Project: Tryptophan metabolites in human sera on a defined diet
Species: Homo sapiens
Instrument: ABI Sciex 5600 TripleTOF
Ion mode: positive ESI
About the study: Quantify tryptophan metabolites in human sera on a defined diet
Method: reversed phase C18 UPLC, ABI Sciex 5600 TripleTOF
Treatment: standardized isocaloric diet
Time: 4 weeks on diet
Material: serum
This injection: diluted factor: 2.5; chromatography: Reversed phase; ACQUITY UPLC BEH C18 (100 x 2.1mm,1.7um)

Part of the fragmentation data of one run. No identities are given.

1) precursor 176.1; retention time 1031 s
strong (>30%): 77.0

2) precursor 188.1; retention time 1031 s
strong (>30%): 93.0 106.0 188.0
medium (5-30%): 92.0

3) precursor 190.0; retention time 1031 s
strong (>30%): 149.0

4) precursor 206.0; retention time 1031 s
strong (>30%): 77.0

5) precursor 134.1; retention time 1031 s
strong (>30%): 64.9
medium (5-30%): 77.0

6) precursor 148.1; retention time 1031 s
strong (>30%): 148.1
medium (5-30%): 103.0

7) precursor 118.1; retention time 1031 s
strong (>30%): 58.0 76.9
medium (5-30%): 59.0 59.9 72.9 74.1

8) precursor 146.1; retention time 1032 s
strong (>30%): 59.9

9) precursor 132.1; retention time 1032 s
strong (>30%): 62.9

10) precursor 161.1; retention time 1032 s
strong (>30%): 77.0 80.0

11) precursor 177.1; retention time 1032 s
strong (>30%): 65.0 89.0 91.0 94.9

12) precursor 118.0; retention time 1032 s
strong (>30%): 58.0 59.9 76.9 118.0
medium (5-30%): 59.0 72.0
